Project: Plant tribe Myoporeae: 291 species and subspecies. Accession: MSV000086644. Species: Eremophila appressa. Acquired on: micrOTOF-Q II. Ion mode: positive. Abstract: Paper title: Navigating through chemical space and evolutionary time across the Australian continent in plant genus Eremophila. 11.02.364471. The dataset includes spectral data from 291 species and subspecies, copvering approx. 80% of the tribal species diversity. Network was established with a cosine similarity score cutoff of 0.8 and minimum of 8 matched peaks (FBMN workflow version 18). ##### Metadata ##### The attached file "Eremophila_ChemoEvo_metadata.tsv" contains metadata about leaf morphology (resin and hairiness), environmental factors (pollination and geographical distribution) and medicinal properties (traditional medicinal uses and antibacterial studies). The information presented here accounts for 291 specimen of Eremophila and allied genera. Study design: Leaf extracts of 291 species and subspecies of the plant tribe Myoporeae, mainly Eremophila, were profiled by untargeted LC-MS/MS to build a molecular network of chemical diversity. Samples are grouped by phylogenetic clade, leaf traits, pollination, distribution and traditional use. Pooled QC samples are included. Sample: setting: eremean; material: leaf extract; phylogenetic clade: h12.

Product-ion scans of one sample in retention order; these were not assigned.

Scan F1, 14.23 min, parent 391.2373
data <- data.frame(moz = c(131.084, 135.080, 143.083, 161.096, 169.101, 183.116, 185.095, 187.110, 201.128, 209.132, 239.180, 240.184, 249.160, 257.190, 267.174, 285.184, 286.189, 303.194),
  int = c(16.4, 33.3, 24.0, 19.1, 28.1, 34.5, 24.1, 64.0, 19.9, 21.8, 77.1, 24.8, 24.0, 34.7, 72.6, 100.0, 22.2, 29.4))

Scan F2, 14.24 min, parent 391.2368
data <- data.frame(moz = c(105.069, 131.085, 135.081, 143.088, 169.102, 183.118, 185.096, 187.111, 201.128, 209.132, 239.178, 249.161, 257.188, 267.173, 275.162, 285.186, 286.190, 303.197),
  int = c(16.5, 19.8, 36.6, 16.2, 25.9, 26.2, 22.4, 72.0, 22.2, 15.3, 77.6, 23.8, 31.8, 65.2, 19.8, 100.0, 20.6, 25.3))

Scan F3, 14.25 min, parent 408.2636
data <- data.frame(moz = c(131.085, 135.080, 145.102, 161.096, 169.100, 171.113, 183.116, 185.098, 187.114, 239.175, 240.178, 249.163, 257.191, 267.173, 268.171, 285.182, 286.192, 303.192),
  int = c(8.2, 16.4, 9.5, 18.4, 13.0, 9.1, 15.5, 15.5, 33.3, 39.0, 10.0, 15.5, 19.1, 40.2, 13.0, 100.0, 14.8, 41.6))

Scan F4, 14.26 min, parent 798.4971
data <- data.frame(moz = c(131.090, 146.177, 239.180, 267.172, 285.181, 286.181, 303.191, 304.198, 319.190, 373.226, 391.249, 392.252, 393.258, 408.271, 409.277, 409.487, 410.268, 711.406),
  int = c(2.4, 2.6, 2.6, 10.9, 38.1, 4.0, 42.4, 13.1, 3.6, 3.6, 75.8, 19.3, 4.5, 100.0, 36.7, 2.5, 5.2, 2.5))

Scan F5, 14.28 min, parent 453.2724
data <- data.frame(moz = c(99.079, 151.110, 217.121, 219.135, 255.172, 256.171, 265.154, 273.181, 274.186, 283.168, 291.199, 299.194, 301.179, 301.257, 302.180, 319.190, 320.193, 337.208),
  int = c(12.5, 15.6, 9.9, 8.7, 13.8, 10.0, 11.5, 34.1, 12.8, 49.0, 11.3, 10.0, 100.0, 12.5, 31.9, 79.4, 22.5, 21.9))

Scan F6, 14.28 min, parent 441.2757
data <- data.frame(moz = c(119.087, 129.070, 147.080, 157.099, 165.089, 225.154, 253.190, 281.191, 282.183, 287.203, 288.198, 289.209, 299.199, 300.203, 301.184, 317.210, 318.207, 335.227),
  int = c(14.5, 16.1, 10.2, 11.3, 11.8, 12.2, 9.6, 17.1, 10.4, 23.7, 9.6, 9.7, 100.0, 25.7, 9.2, 61.7, 15.6, 11.0))

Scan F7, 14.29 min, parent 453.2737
data <- data.frame(moz = c(99.082, 149.057, 151.112, 203.107, 255.171, 259.200, 273.183, 283.165, 291.197, 301.178, 301.269, 302.181, 303.190, 317.209, 319.188, 320.193, 337.196, 338.190),
  int = c(7.9, 9.3, 15.3, 6.1, 15.2, 6.2, 19.7, 35.6, 7.4, 100.0, 6.6, 27.2, 6.5, 10.3, 60.1, 19.9, 23.7, 6.2))

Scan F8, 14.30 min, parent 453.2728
data <- data.frame(moz = c(99.077, 151.073, 151.111, 203.107, 219.131, 227.177, 255.176, 259.166, 273.186, 283.168, 284.168, 299.203, 301.181, 302.180, 317.210, 319.191, 320.193, 337.196),
  int = c(10.5, 8.6, 12.5, 9.1, 6.8, 6.8, 21.8, 6.6, 34.1, 34.3, 9.4, 9.6, 100.0, 21.7, 10.1, 80.6, 19.9, 24.8))

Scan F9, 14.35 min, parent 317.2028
data <- data.frame(moz = c(69.075, 91.055, 95.085, 107.048, 119.085, 129.068, 131.082, 133.100, 147.080, 171.114, 173.131, 183.114, 199.142, 201.126, 202.134, 271.207, 272.209, 299.196),
  int = c(6.4, 9.3, 9.8, 15.7, 17.3, 9.8, 10.1, 9.0, 13.2, 6.2, 9.5, 7.1, 6.1, 7.5, 7.6, 100.0, 13.0, 21.0))

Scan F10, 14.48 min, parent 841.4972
data <- data.frame(moz = c(297.179, 299.204, 315.194, 316.198, 317.194, 331.183, 333.203, 333.273, 334.216, 403.246, 404.247, 405.254, 419.278, 421.258, 422.259, 423.249, 424.266, 438.269),
  int = c(5.1, 3.1, 32.9, 4.1, 4.7, 2.2, 13.5, 2.2, 2.8, 100.0, 27.2, 2.8, 2.4, 20.4, 3.3, 3.4, 2.1, 3.6))

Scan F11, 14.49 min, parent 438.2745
data <- data.frame(moz = c(163.074, 269.192, 271.209, 285.177, 287.205, 288.209, 297.181, 298.190, 299.189, 301.201, 313.169, 315.194, 316.195, 317.207, 331.191, 349.192, 403.247, 404.240),
  int = c(12.5, 16.8, 13.6, 15.5, 29.1, 10.4, 39.2, 18.8, 10.6, 11.3, 23.5, 100.0, 25.0, 21.5, 21.4, 11.3, 31.0, 15.2))

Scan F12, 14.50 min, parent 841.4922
data <- data.frame(moz = c(287.193, 297.186, 298.195, 299.207, 315.194, 316.196, 317.206, 331.195, 333.208, 334.236, 403.247, 403.432, 404.253, 405.259, 421.258, 422.264, 424.262, 437.290),
  int = c(1.2, 3.0, 1.6, 1.4, 25.5, 6.5, 2.4, 1.1, 9.4, 1.3, 100.0, 1.1, 23.1, 1.8, 15.0, 5.9, 1.5, 1.1))

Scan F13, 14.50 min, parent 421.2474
data <- data.frame(moz = c(119.084, 163.072, 171.117, 185.133, 241.194, 251.175, 269.190, 270.190, 279.173, 287.200, 288.206, 297.184, 298.188, 305.212, 315.196, 316.199, 317.205, 403.248),
  int = c(10.8, 13.2, 5.6, 7.7, 7.1, 15.0, 23.5, 8.6, 10.0, 31.5, 6.4, 55.2, 10.2, 4.5, 100.0, 23.5, 5.0, 15.8))

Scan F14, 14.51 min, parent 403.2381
data <- data.frame(moz = c(95.082, 117.070, 119.087, 131.083, 133.063, 145.100, 163.076, 185.132, 195.115, 213.162, 223.146, 241.194, 251.177, 269.191, 287.203, 297.185, 298.190, 315.193),
  int = c(21.7, 24.0, 26.6, 40.3, 23.7, 25.8, 34.7, 19.9, 28.0, 24.3, 26.1, 49.5, 35.6, 67.2, 35.9, 75.8, 19.3, 100.0))

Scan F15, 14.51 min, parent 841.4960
data <- data.frame(moz = c(287.207, 297.210, 299.198, 315.196, 316.199, 317.216, 333.201, 334.209, 403.247, 404.249, 405.254, 421.256, 422.259),
  int = c(1.7, 1.0, 2.1, 20.2, 2.9, 2.3, 6.7, 1.3, 100.0, 19.4, 3.8, 15.4, 4.4))

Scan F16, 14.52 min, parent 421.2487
data <- data.frame(moz = c(117.070, 119.086, 131.085, 163.074, 171.116, 185.128, 203.108, 213.157, 251.175, 269.188, 270.193, 287.203, 288.201, 297.184, 298.188, 315.194, 316.196, 403.249),
  int = c(6.3, 9.2, 9.3, 10.2, 6.2, 6.4, 5.7, 7.0, 15.5, 34.0, 5.5, 27.6, 5.9, 58.2, 18.0, 100.0, 17.6, 12.2))

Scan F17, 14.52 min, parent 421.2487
data <- data.frame(moz = c(119.085, 131.085, 163.076, 171.121, 185.132, 203.109, 241.194, 251.176, 269.189, 270.193, 279.169, 287.202, 288.199, 297.184, 298.183, 315.195, 316.197, 403.253),
  int = c(6.2, 7.9, 18.4, 6.9, 7.4, 5.8, 6.9, 10.4, 32.9, 6.2, 6.1, 41.0, 9.8, 55.6, 12.9, 100.0, 21.2, 10.2))

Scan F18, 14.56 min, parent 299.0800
data <- data.frame(moz = c(69.071, 81.067, 93.070, 95.085, 105.070, 119.084, 129.070, 131.087, 143.088, 145.101, 157.112, 158.106, 159.122, 171.117, 186.147, 256.070, 284.069, 285.064),
  int = c(27.8, 25.6, 35.1, 26.5, 25.9, 50.8, 23.3, 55.0, 55.9, 73.2, 33.2, 42.5, 64.5, 24.6, 23.6, 64.9, 100.0, 25.6))

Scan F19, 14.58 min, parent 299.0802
data <- data.frame(moz = c(69.068, 81.069, 91.054, 105.070, 119.083, 129.087, 131.085, 133.060, 143.089, 145.101, 157.100, 167.031, 186.141, 223.176, 256.074, 257.076, 284.067, 285.074),
  int = c(8.4, 8.9, 8.9, 14.1, 6.9, 7.8, 24.6, 6.3, 11.2, 9.7, 15.2, 6.3, 10.7, 6.6, 44.9, 9.5, 100.0, 14.4))

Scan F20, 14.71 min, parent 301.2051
data <- data.frame(moz = c(95.084, 105.071, 107.086, 119.082, 131.087, 133.097, 145.099, 159.117, 167.033, 173.133, 189.125, 256.072, 257.075, 258.087, 284.067, 285.072, 286.079, 299.091),
  int = c(1.0, 1.2, 1.1, 1.5, 1.8, 1.9, 1.3, 1.5, 2.1, 1.0, 1.1, 9.8, 5.4, 1.0, 15.3, 9.7, 1.6, 100.0))

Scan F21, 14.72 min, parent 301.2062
data <- data.frame(moz = c(93.072, 95.085, 105.070, 119.085, 131.086, 133.062, 145.101, 147.116, 159.116, 161.131, 189.125, 256.074, 257.079, 258.070, 284.067, 285.072, 286.084, 299.090),
  int = c(2.1, 1.9, 2.0, 2.3, 3.3, 1.9, 1.9, 1.7, 2.7, 3.0, 2.1, 13.4, 5.1, 1.6, 18.0, 9.5, 1.7, 100.0))

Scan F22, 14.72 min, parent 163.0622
data <- data.frame(moz = c(91.052, 91.106, 115.055, 116.056, 117.069, 118.074),
  int = c(42.2, 5.5, 53.2, 5.6, 100.0, 10.0))

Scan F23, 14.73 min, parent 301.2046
data <- data.frame(moz = c(91.054, 95.084, 107.088, 119.085, 131.086, 133.098, 145.098, 157.099, 159.114, 161.127, 171.117, 185.133, 189.127, 256.073, 257.076, 284.069, 285.071, 299.091),
  int = c(4.5, 2.4, 2.3, 3.9, 11.3, 3.3, 4.8, 2.7, 4.8, 3.1, 2.4, 3.1, 3.7, 12.5, 6.6, 14.7, 9.1, 100.0))

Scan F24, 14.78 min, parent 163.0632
data <- data.frame(moz = c(65.040, 91.054, 92.055, 93.073, 115.054, 116.058, 117.070, 118.075),
  int = c(2.3, 65.8, 4.1, 3.6, 57.7, 11.7, 100.0, 8.7))

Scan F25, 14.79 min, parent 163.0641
data <- data.frame(moz = c(79.055, 91.054, 92.058, 115.054, 116.061, 117.070, 118.073, 145.066),
  int = c(7.3, 65.1, 3.9, 47.4, 5.7, 100.0, 6.2, 2.2))

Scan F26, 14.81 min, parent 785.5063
data <- data.frame(moz = c(287.203, 288.198, 299.200, 305.210, 306.213, 307.217, 317.205, 376.344, 391.244, 393.272, 394.269, 409.284, 682.457),
  int = c(33.7, 8.6, 3.6, 100.0, 22.9, 3.1, 1.8, 1.6, 2.5, 10.0, 2.4, 1.6, 1.8))

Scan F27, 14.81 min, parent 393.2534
data <- data.frame(moz = c(119.087, 121.101, 133.064, 135.082, 171.117, 175.115, 189.129, 203.146, 241.201, 259.202, 260.217, 269.187, 270.193, 287.201, 288.206, 305.208, 306.212, 376.259),
  int = c(6.2, 6.5, 9.8, 11.5, 6.8, 9.4, 18.9, 7.4, 9.7, 20.7, 6.2, 31.0, 7.4, 100.0, 20.7, 26.3, 7.4, 6.5))

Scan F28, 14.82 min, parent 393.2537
data <- data.frame(moz = c(131.085, 133.067, 135.079, 163.109, 175.108, 175.142, 189.127, 229.156, 241.199, 251.177, 259.203, 269.188, 270.184, 287.199, 288.204, 305.211, 306.211, 376.255),
  int = c(9.5, 7.8, 16.8, 9.3, 12.5, 8.5, 14.8, 9.9, 12.7, 8.7, 21.7, 24.8, 8.0, 100.0, 26.1, 44.9, 8.4, 12.0))

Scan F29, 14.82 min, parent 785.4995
data <- data.frame(moz = c(269.187, 287.201, 288.205, 297.204, 299.214, 301.225, 303.191, 305.212, 306.212, 307.225, 317.216, 331.196, 331.989, 346.176, 375.250, 391.258, 393.255, 394.286),
  int = c(3.1, 44.1, 6.2, 3.2, 2.6, 3.8, 2.6, 100.0, 19.6, 4.7, 3.5, 4.7, 4.5, 3.3, 4.2, 6.9, 10.4, 4.1))

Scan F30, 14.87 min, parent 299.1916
data <- data.frame(moz = c(81.068, 93.071, 105.070, 117.070, 119.089, 129.067, 131.084, 143.087, 145.104, 155.085, 157.102, 159.116, 169.100, 185.133, 197.129, 256.070, 284.066, 285.066),
  int = c(32.7, 52.3, 54.5, 28.8, 36.8, 39.7, 100.0, 74.8, 40.7, 27.4, 47.5, 32.9, 38.5, 31.2, 36.6, 47.2, 99.6, 34.1))

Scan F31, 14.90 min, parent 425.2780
data <- data.frame(moz = c(91.058, 121.101, 131.086, 145.106, 149.092, 255.216, 273.204, 273.231, 273.283, 283.208, 289.219, 299.207, 300.222, 301.217, 302.215, 303.223, 317.204, 319.234),
  int = c(3.7, 4.3, 12.6, 5.4, 7.2, 6.6, 8.8, 8.4, 4.4, 6.1, 6.7, 4.1, 4.0, 100.0, 18.2, 3.8, 4.1, 6.8))

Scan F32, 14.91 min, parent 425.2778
data <- data.frame(moz = c(95.084, 105.066, 121.100, 131.084, 133.099, 145.101, 149.097, 153.134, 177.129, 195.135, 205.124, 255.208, 273.215, 283.205, 289.215, 301.215, 302.219, 319.225),
  int = c(3.6, 4.0, 6.0, 12.1, 4.2, 3.6, 12.7, 3.1, 3.1, 3.6, 3.9, 3.9, 5.9, 11.2, 9.3, 100.0, 19.6, 5.7))

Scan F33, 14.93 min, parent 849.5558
data <- data.frame(moz = c(131.083, 149.095, 301.216, 302.221, 303.227, 319.227, 320.231, 337.232, 338.234, 407.281, 425.292, 426.283, 426.324, 427.266, 427.313, 443.292, 447.263),
  int = c(2.1, 8.0, 100.0, 18.5, 3.6, 44.8, 7.3, 8.6, 3.4, 4.6, 20.1, 7.8, 6.4, 2.4, 2.5, 2.9, 2.1))

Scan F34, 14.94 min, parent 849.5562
data <- data.frame(moz = c(149.098, 150.097, 289.228, 301.216, 302.218, 303.230, 307.230, 319.225, 320.234, 337.235, 339.264, 407.277, 408.287, 425.286, 426.291, 427.286, 447.266, 657.665),
  int = c(9.2, 1.9, 2.8, 100.0, 23.4, 2.3, 3.4, 47.0, 14.6, 8.6, 1.8, 8.2, 2.3, 25.9, 8.2, 2.2, 2.0, 2.2))

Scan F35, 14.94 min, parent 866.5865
data <- data.frame(moz = c(299.198, 300.237, 301.216, 302.222, 317.228, 319.225, 320.228, 337.233, 337.274, 407.276, 425.295, 426.292, 433.292, 442.127, 442.310, 443.233, 443.304, 447.282),
  int = c(12.3, 4.3, 72.2, 10.5, 9.2, 45.1, 18.1, 13.5, 6.8, 9.2, 100.0, 36.5, 4.6, 4.4, 31.2, 11.4, 10.5, 6.7))

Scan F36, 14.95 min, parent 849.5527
data <- data.frame(moz = c(149.093, 203.025, 287.207, 300.195, 301.215, 302.216, 303.232, 307.223, 319.226, 320.229, 320.340, 329.342, 337.241, 338.227, 407.277, 408.281, 425.290, 426.289),
  int = c(10.8, 1.7, 2.1, 1.9, 100.0, 21.5, 1.7, 2.3, 45.0, 10.8, 1.5, 1.8, 9.7, 2.4, 4.9, 2.4, 29.4, 8.4))

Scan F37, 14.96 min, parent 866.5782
data <- data.frame(moz = c(299.196, 300.206, 301.218, 302.215, 317.211, 319.228, 320.230, 337.234, 337.267, 407.271, 415.270, 425.289, 426.292, 433.301, 442.312, 443.237, 443.283, 447.263),
  int = c(13.0, 7.4, 51.8, 15.0, 12.9, 54.0, 8.5, 6.4, 7.9, 7.6, 5.8, 100.0, 28.5, 4.3, 19.1, 6.3, 7.1, 13.4))

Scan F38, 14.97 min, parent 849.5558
data <- data.frame(moz = c(131.091, 149.096, 289.210, 299.212, 301.215, 302.216, 303.220, 307.243, 315.196, 319.226, 319.355, 320.233, 337.236, 407.269, 415.281, 425.289, 426.294, 491.562),
  int = c(2.8, 7.9, 2.6, 2.5, 100.0, 28.5, 4.7, 2.7, 3.0, 56.4, 2.8, 17.7, 8.6, 4.3, 3.5, 24.0, 11.9, 2.5))

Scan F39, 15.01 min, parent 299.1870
data <- data.frame(moz = c(91.055, 93.069, 95.085, 105.070, 107.085, 119.084, 131.085, 133.100, 143.087, 145.098, 157.104, 159.117, 169.105, 171.117, 183.118, 185.129, 186.139, 284.067),
  int = c(60.7, 20.2, 28.4, 28.7, 24.0, 32.2, 100.0, 48.2, 24.8, 28.7, 30.6, 38.0, 22.7, 24.0, 30.7, 22.1, 52.2, 23.0))

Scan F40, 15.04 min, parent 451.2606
data <- data.frame(moz = c(95.109, 129.070, 175.072, 267.193, 271.176, 281.183, 285.180, 299.158, 299.197, 301.207, 309.177, 319.185, 327.200, 328.195, 333.197, 345.204, 346.211, 346.272),
  int = c(6.3, 5.7, 17.5, 7.1, 6.7, 6.3, 10.8, 6.1, 15.2, 6.8, 6.4, 6.7, 20.6, 7.4, 6.5, 100.0, 21.1, 9.2))

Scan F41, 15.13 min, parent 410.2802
data <- data.frame(moz = c(108.099, 141.130, 145.104, 185.131, 189.130, 213.161, 231.145, 241.158, 241.190, 251.201, 252.139, 259.202, 269.188, 270.190, 271.198, 287.199, 288.206, 305.206),
  int = c(4.3, 4.5, 5.3, 9.1, 7.8, 6.6, 5.7, 4.4, 13.1, 5.1, 4.4, 4.7, 13.8, 6.1, 5.2, 100.0, 13.6, 26.9))

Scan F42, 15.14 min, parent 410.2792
data <- data.frame(moz = c(81.068, 119.082, 131.087, 149.130, 171.120, 185.132, 187.109, 189.125, 207.138, 241.194, 251.186, 269.190, 270.190, 287.201, 288.204, 288.346, 305.216, 306.211),
  int = c(4.7, 5.0, 9.4, 4.5, 8.9, 7.2, 4.4, 9.2, 6.1, 10.6, 10.3, 24.5, 5.6, 100.0, 34.3, 5.0, 25.6, 4.9))

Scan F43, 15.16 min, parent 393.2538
data <- data.frame(moz = c(81.069, 93.072, 95.089, 131.085, 133.098, 145.107, 171.123, 185.130, 189.126, 241.194, 259.205, 269.189, 287.200, 288.207, 305.212, 306.209, 376.255, 376.299),
  int = c(11.1, 6.2, 10.1, 20.9, 6.5, 6.4, 7.6, 13.1, 15.1, 10.0, 14.0, 29.3, 100.0, 19.4, 17.3, 6.2, 11.9, 10.1))

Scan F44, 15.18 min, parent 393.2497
data <- data.frame(moz = c(105.065, 117.071, 131.084, 145.096, 171.118, 179.108, 185.132, 189.124, 207.129, 241.189, 251.184, 259.204, 269.184, 287.200, 288.208, 305.209, 376.257, 376.338),
  int = c(10.7, 6.7, 25.2, 7.7, 12.0, 13.4, 24.6, 11.0, 6.9, 17.0, 8.7, 22.7, 32.7, 100.0, 33.1, 24.5, 15.6, 7.1))

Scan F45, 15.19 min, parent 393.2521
data <- data.frame(moz = c(93.069, 105.071, 131.087, 171.115, 175.110, 185.132, 189.125, 211.139, 213.145, 241.191, 251.187, 259.200, 269.189, 270.191, 287.200, 288.204, 305.208, 376.256),
  int = c(11.2, 6.8, 16.1, 13.4, 10.2, 8.4, 16.5, 7.6, 8.0, 21.3, 7.2, 8.5, 23.7, 8.0, 100.0, 24.7, 13.7, 12.9))

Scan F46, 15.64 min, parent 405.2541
data <- data.frame(moz = c(81.069, 145.102, 147.080, 159.115, 171.117, 173.097, 173.130, 187.114, 201.127, 225.164, 253.198, 271.206, 281.189, 282.192, 287.201, 299.199, 300.200, 317.208),
  int = c(17.4, 12.1, 25.6, 11.7, 12.2, 11.9, 12.1, 16.5, 12.2, 13.1, 19.8, 31.8, 51.9, 12.1, 13.2, 100.0, 29.3, 29.0))

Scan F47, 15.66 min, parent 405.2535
data <- data.frame(moz = c(131.084, 133.099, 147.080, 151.112, 173.096, 183.116, 185.131, 187.112, 197.131, 201.126, 253.196, 271.208, 281.188, 282.195, 287.201, 299.199, 300.206, 317.210),
  int = c(16.7, 12.2, 24.1, 12.8, 17.1, 13.5, 11.7, 16.8, 12.5, 20.5, 21.9, 45.0, 49.0, 11.2, 13.2, 100.0, 15.9, 28.6))

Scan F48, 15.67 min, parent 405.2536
data <- data.frame(moz = c(119.084, 131.085, 143.083, 147.083, 151.112, 173.097, 173.131, 183.117, 187.109, 201.126, 253.194, 271.207, 281.188, 282.192, 287.202, 299.199, 300.201, 317.210),
  int = c(10.2, 9.4, 11.0, 14.5, 9.7, 9.7, 12.4, 13.7, 16.3, 12.0, 20.7, 29.9, 35.9, 10.5, 11.7, 100.0, 21.9, 21.8))

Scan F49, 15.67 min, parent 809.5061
data <- data.frame(moz = c(147.079, 173.084, 209.153, 271.216, 281.192, 287.201, 299.202, 300.202, 301.220, 305.203, 315.196, 317.210, 318.217, 319.217, 387.238, 405.264, 406.272, 407.272),
  int = c(2.3, 2.6, 5.1, 4.5, 8.1, 3.9, 63.8, 14.3, 5.3, 2.5, 2.5, 100.0, 22.5, 4.4, 4.3, 43.3, 10.7, 2.4))

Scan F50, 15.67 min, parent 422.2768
data <- data.frame(moz = c(133.068, 147.080, 153.137, 169.107, 175.109, 243.217, 253.195, 271.195, 281.190, 285.189, 287.190, 287.266, 299.199, 300.204, 301.222, 317.212, 317.267, 318.224),
  int = c(12.9, 9.3, 13.1, 7.5, 8.7, 7.9, 17.7, 20.5, 36.2, 11.7, 25.4, 8.5, 100.0, 27.0, 18.5, 45.8, 22.8, 8.2))

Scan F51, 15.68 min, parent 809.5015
data <- data.frame(moz = c(209.157, 271.217, 281.190, 287.210, 299.199, 300.208, 301.216, 305.211, 305.272, 315.187, 317.210, 317.319, 318.215, 319.211, 387.250, 403.250, 405.264, 406.262),
  int = c(3.4, 2.6, 6.6, 2.7, 61.4, 13.1, 11.7, 3.3, 2.4, 2.6, 100.0, 3.7, 19.9, 2.7, 6.1, 2.6, 48.3, 10.3))

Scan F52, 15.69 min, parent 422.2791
data <- data.frame(moz = c(131.090, 133.065, 145.101, 171.109, 173.095, 183.113, 197.129, 253.194, 263.196, 271.203, 281.188, 282.196, 287.201, 299.200, 300.204, 301.215, 315.223, 317.210),
  int = c(9.7, 22.1, 13.7, 11.1, 9.7, 12.7, 9.8, 11.0, 10.5, 21.9, 29.4, 9.9, 21.6, 100.0, 16.8, 16.1, 12.2, 35.7))

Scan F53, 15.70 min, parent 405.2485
data <- data.frame(moz = c(81.068, 129.066, 133.102, 145.100, 147.078, 173.098, 183.117, 187.113, 197.130, 253.190, 263.176, 271.208, 281.190, 287.199, 299.200, 300.208, 305.215, 317.212),
  int = c(15.3, 15.0, 16.8, 17.4, 26.1, 21.9, 17.4, 18.0, 15.8, 31.4, 16.6, 47.2, 54.7, 25.1, 100.0, 19.2, 14.8, 34.6))

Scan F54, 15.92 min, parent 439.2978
data <- data.frame(moz = c(91.054, 95.085, 119.086, 131.084, 133.101, 145.104, 147.076, 147.116, 149.096, 159.115, 245.149, 273.183, 273.219, 283.204, 289.228, 301.216, 302.222, 319.230),
  int = c(6.2, 5.7, 4.6, 14.4, 4.0, 6.4, 3.7, 3.8, 8.1, 5.1, 5.1, 6.0, 4.0, 12.7, 3.7, 100.0, 32.9, 3.7))

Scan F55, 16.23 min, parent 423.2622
data <- data.frame(moz = c(91.054, 117.066, 119.083, 129.069, 131.088, 147.080, 151.110, 153.131, 157.099, 165.088, 253.195, 271.199, 281.186, 287.201, 299.200, 300.202, 317.204, 318.213),
  int = c(13.8, 11.5, 20.8, 71.3, 15.6, 83.8, 12.5, 20.3, 15.8, 19.8, 14.0, 17.2, 18.0, 15.6, 100.0, 27.0, 32.0, 12.8))

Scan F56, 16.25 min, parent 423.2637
data <- data.frame(moz = c(117.068, 119.086, 129.071, 131.082, 135.076, 143.086, 147.080, 153.126, 157.097, 269.186, 271.201, 281.188, 287.195, 289.213, 299.201, 300.202, 301.212, 317.209),
  int = c(18.1, 14.8, 64.6, 15.2, 11.4, 11.9, 75.1, 11.5, 13.3, 13.0, 21.0, 27.2, 13.7, 14.7, 100.0, 23.2, 14.3, 40.0))

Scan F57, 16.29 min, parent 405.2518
data <- data.frame(moz = c(131.085, 143.098, 145.060, 147.075, 159.084, 161.089, 173.095, 174.104, 201.132, 215.141, 225.156, 230.225, 243.196, 253.201, 271.204, 272.211, 299.202, 301.224),
  int = c(5.7, 4.7, 13.0, 5.2, 8.1, 5.9, 18.8, 5.6, 7.6, 6.6, 4.5, 5.4, 14.4, 5.0, 100.0, 20.8, 4.7, 5.3))

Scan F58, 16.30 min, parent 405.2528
data <- data.frame(moz = c(69.067, 95.086, 117.077, 125.135, 131.085, 145.063, 145.102, 146.097, 147.080, 159.081, 173.095, 201.127, 215.142, 243.208, 244.206, 271.205, 272.206, 273.218),
  int = c(5.4, 5.0, 5.3, 4.4, 10.3, 14.7, 7.3, 5.8, 6.1, 10.8, 23.5, 12.5, 13.7, 18.0, 5.5, 100.0, 23.0, 4.9))

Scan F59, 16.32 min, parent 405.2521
data <- data.frame(moz = c(125.129, 145.063, 147.073, 159.085, 160.084, 173.096, 174.099, 201.125, 201.155, 203.151, 215.144, 229.193, 243.171, 243.203, 253.201, 271.206, 272.208, 301.215),
  int = c(9.5, 11.9, 4.8, 8.7, 4.3, 30.0, 6.8, 9.0, 6.3, 5.6, 11.2, 7.9, 18.6, 8.8, 6.7, 100.0, 15.6, 5.3))

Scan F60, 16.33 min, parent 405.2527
data <- data.frame(moz = c(69.068, 117.066, 131.085, 133.064, 133.099, 145.064, 161.127, 173.094, 174.093, 201.125, 215.140, 229.183, 243.174, 244.216, 271.206, 272.205, 272.257, 301.223),
  int = c(5.2, 6.5, 5.0, 5.3, 7.1, 17.1, 5.4, 41.0, 5.5, 11.4, 8.5, 10.3, 20.9, 5.1, 100.0, 30.3, 8.2, 5.5))

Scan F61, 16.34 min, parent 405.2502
data <- data.frame(moz = c(81.069, 83.089, 131.082, 133.099, 145.068, 159.081, 171.113, 173.096, 174.100, 197.125, 201.127, 215.141, 243.179, 243.204, 253.186, 271.207, 272.210, 301.217),
  int = c(6.4, 6.4, 7.0, 8.2, 7.2, 10.2, 7.4, 32.0, 9.0, 6.4, 10.2, 11.7, 12.7, 10.4, 6.3, 100.0, 13.4, 10.8))

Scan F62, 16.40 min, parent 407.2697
data <- data.frame(moz = c(91.053, 95.087, 107.085, 131.087, 133.100, 143.085, 145.101, 159.113, 173.128, 189.127, 209.157, 245.152, 255.194, 271.201, 283.205, 285.191, 301.216, 302.222),
  int = c(12.1, 5.8, 6.9, 46.7, 8.1, 5.4, 11.4, 10.4, 7.0, 5.6, 6.4, 9.6, 6.4, 7.6, 8.0, 8.8, 100.0, 21.7))

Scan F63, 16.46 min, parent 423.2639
data <- data.frame(moz = c(129.069, 147.080, 149.060, 153.125, 159.118, 163.072, 165.089, 205.121, 225.167, 271.205, 281.185, 287.201, 289.218, 290.221, 299.200, 300.199, 317.209, 318.218),
  int = c(35.3, 54.5, 13.4, 15.0, 15.3, 14.1, 12.1, 20.2, 12.1, 38.2, 20.9, 12.7, 71.1, 14.6, 81.6, 19.7, 100.0, 19.6))

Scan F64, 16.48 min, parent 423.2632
data <- data.frame(moz = c(119.087, 129.069, 130.074, 133.098, 147.080, 157.102, 159.117, 165.090, 185.130, 253.193, 271.202, 281.185, 289.216, 290.218, 299.202, 300.208, 317.210, 318.213),
  int = c(17.9, 39.1, 8.2, 8.6, 48.1, 12.3, 11.5, 11.0, 9.3, 9.6, 19.4, 16.9, 62.4, 12.0, 100.0, 20.0, 71.0, 14.9))

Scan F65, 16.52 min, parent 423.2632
data <- data.frame(moz = c(117.069, 119.086, 129.069, 135.078, 143.081, 147.080, 153.125, 157.102, 165.092, 225.164, 271.199, 281.190, 287.200, 289.215, 299.201, 300.201, 317.212, 318.216),
  int = c(9.7, 15.3, 44.4, 13.7, 11.0, 76.3, 14.8, 11.5, 12.6, 9.7, 18.4, 14.8, 13.4, 30.9, 100.0, 19.3, 43.6, 9.8))

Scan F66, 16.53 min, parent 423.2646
data <- data.frame(moz = c(119.086, 129.069, 135.081, 143.086, 147.080, 149.095, 153.128, 157.100, 165.090, 253.195, 271.203, 281.190, 287.207, 289.212, 299.200, 300.201, 317.210, 318.207),
  int = c(16.7, 46.0, 8.6, 8.8, 64.3, 8.5, 10.3, 8.9, 12.2, 11.3, 19.7, 20.2, 12.3, 22.9, 100.0, 23.4, 46.1, 9.8))

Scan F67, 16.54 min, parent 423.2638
data <- data.frame(moz = c(95.084, 119.084, 129.069, 135.079, 147.080, 149.096, 153.123, 157.100, 165.091, 169.122, 253.193, 271.206, 281.191, 287.203, 289.218, 299.199, 300.206, 317.211),
  int = c(8.9, 24.7, 56.4, 10.4, 59.2, 9.1, 8.9, 14.5, 9.5, 11.3, 10.3, 19.8, 15.4, 13.5, 24.2, 100.0, 22.9, 47.9))

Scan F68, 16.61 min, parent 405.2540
data <- data.frame(moz = c(107.048, 107.086, 119.086, 129.071, 143.084, 145.065, 147.078, 185.128, 187.105, 209.156, 253.193, 271.209, 272.206, 281.191, 299.200, 300.202, 300.245, 317.208),
  int = c(10.0, 8.4, 11.9, 20.4, 12.1, 10.6, 100.0, 8.7, 8.4, 10.6, 14.3, 20.6, 8.2, 13.8, 84.5, 18.5, 9.7, 11.8))

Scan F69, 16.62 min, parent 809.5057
data <- data.frame(moz = c(119.084, 129.071, 147.080, 148.085, 171.139, 172.155, 271.195, 297.174, 299.200, 300.204, 301.213, 302.223, 313.194, 317.207, 318.217, 393.257, 405.259),
  int = c(2.4, 2.5, 100.0, 10.8, 6.7, 1.3, 1.4, 1.6, 9.9, 4.1, 2.2, 1.4, 1.7, 16.5, 5.3, 1.6, 6.3))

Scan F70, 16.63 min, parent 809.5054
data <- data.frame(moz = c(129.068, 147.081, 148.085, 151.114, 153.126, 169.122, 171.140, 221.170, 271.248, 299.204, 300.205, 301.227, 303.260, 317.211, 318.212, 405.263, 406.267, 431.325),
  int = c(2.6, 100.0, 9.9, 1.3, 3.2, 1.8, 4.4, 1.6, 1.5, 11.5, 3.8, 2.4, 1.6, 22.5, 4.8, 3.6, 2.0, 1.5))

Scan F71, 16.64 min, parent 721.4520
data <- data.frame(moz = c(91.059, 129.073, 147.081, 148.084, 171.134, 217.146, 269.181, 299.201, 300.200, 303.231, 317.208, 318.201, 318.279, 319.215),
  int = c(4.0, 7.1, 100.0, 15.5, 6.3, 5.6, 6.7, 19.7, 11.3, 4.5, 16.1, 6.6, 5.3, 4.3))

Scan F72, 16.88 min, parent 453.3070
data <- data.frame(moz = c(131.087, 145.098, 149.099, 189.143, 209.133, 212.167, 231.173, 255.207, 283.209, 301.216, 302.220, 315.195),
  int = c(8.0, 7.0, 7.6, 6.0, 4.6, 5.4, 5.2, 9.6, 10.4, 100.0, 21.4, 4.6))

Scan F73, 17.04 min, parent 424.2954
data <- data.frame(moz = c(95.083, 131.082, 145.098, 157.119, 199.152, 207.138, 227.146, 245.160, 255.199, 283.205, 284.207, 289.213, 301.213, 302.223, 329.171, 377.384),
  int = c(5.6, 14.5, 12.1, 4.0, 7.8, 15.2, 4.0, 10.4, 6.4, 6.9, 4.3, 9.5, 100.0, 14.5, 4.6, 4.2))

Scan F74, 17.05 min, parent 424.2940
data <- data.frame(moz = c(91.065, 121.102, 131.088, 133.100, 145.103, 146.106, 159.121, 195.140, 199.146, 207.144, 212.134, 227.137, 245.157, 283.205, 289.223, 301.216, 302.225, 319.225),
  int = c(5.0, 7.0, 17.9, 7.0, 7.3, 4.4, 5.3, 8.4, 6.8, 4.7, 5.5, 10.5, 20.0, 12.9, 6.5, 100.0, 22.7, 4.6))
